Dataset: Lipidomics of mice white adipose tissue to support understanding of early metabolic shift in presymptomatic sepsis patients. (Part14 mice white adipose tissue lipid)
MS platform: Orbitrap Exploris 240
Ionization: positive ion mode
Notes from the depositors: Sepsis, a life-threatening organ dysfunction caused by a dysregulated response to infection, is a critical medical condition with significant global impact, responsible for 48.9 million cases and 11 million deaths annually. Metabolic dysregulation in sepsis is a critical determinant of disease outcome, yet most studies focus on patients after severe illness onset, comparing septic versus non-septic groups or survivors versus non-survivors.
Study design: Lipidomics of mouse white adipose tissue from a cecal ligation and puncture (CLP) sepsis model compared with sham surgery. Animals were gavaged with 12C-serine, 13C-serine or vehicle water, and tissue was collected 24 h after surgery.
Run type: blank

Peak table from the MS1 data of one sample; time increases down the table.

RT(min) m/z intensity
15.89 557.348 7.3e4
15.89 595.372 7.1e4
15.89 402.358 5.4e4
15.89 601.373 4.9e4
15.90 424.363 1.9e5
15.90 278.893 1.5e5
15.90 759.900 1.3e5
15.90 798.263 1.0e5
15.90 818.723 1.0e5
15.90 771.708 9.7e4
15.90 751.557 9.7e4
15.90 875.650 9.5e4
15.90 896.770 8.7e4
15.90 672.526 8.0e4
15.90 924.270 7.9e4
15.90 628.464 7.2e4
15.90 865.528 6.9e4
15.90 568.349 6.7e4
15.90 981.597 6.0e4
15.90 480.426 5.3e4
15.91 784.722 1.3e5
15.91 898.663 1.0e5
15.91 774.732 8.9e4
15.91 837.291 8.7e4
15.91 565.855 8.6e4
15.91 612.163 6.6e4
15.91 379.014 6.6e4
15.91 762.561 6.5e4
15.91 298.083 5.9e4
15.91 549.918 5.3e4
15.91 371.227 5.1e4
15.92 1388.176 2.2e5
15.92 803.588 1.5e5
15.92 1034.678 1.1e5
15.92 834.615 9.7e4
15.92 312.363 8.0e4
15.92 1062.781 7.1e4
15.92 972.719 6.9e4
15.92 894.661 6.9e4
15.92 469.393 6.8e4
15.92 571.429 6.6e4
15.92 978.761 6.3e4
15.92 294.939 5.8e4
15.92 746.561 5.6e4
15.92 920.558 5.6e4
15.93 780.707 1.1e5
15.93 785.664 4.8e4
15.94 770.707 1.7e5
15.94 483.409 9.4e4
15.94 701.859 8.6e4
15.94 745.680 8.0e4
15.94 819.279 7.2e4
15.94 731.036 6.9e4
15.94 809.591 6.6e4
15.94 663.166 6.0e4
15.95 662.833 1.1e5
15.95 604.456 8.0e4
15.95 573.359 7.4e4
15.95 251.047 7.4e4
15.95 447.346 7.3e4
15.95 760.551 7.3e4
15.95 551.345 6.7e4
15.95 212.143 6.3e4
15.95 257.197 6.1e4
15.95 601.471 5.2e4
15.96 687.507 8.8e4
15.96 789.577 8.6e4
15.96 962.911 8.3e4
15.96 775.566 7.9e4
15.96 631.393 7.4e4
15.98 919.701 2.2e5
15.98 798.593 9.5e4
15.98 688.520 7.3e4
15.98 628.464 5.9e4
15.98 587.868 5.6e4
15.98 665.461 5.5e4
15.99 940.817 1.2e5
15.99 926.801 9.8e4
15.99 806.722 9.0e4
15.99 327.008 7.7e4
15.99 811.679 6.2e4
15.99 464.431 5.5e4
15.99 631.194 5.3e4
15.99 279.159 5.0e4
15.99 256.300 5.0e4
16.00 1027.295 1.2e5
16.00 1042.770 8.5e4
16.00 856.636 7.7e4
16.00 672.241 7.1e4
16.00 753.561 6.9e4
16.00 659.481 6.9e4
16.00 786.577 6.8e4
16.01 985.729 8.6e4
16.01 686.505 8.1e4
16.01 719.534 7.7e4
16.01 612.374 6.6e4
16.01 911.665 6.2e4
16.01 305.303 5.5e4
16.01 499.816 5.3e4
16.01 933.696 5.1e4
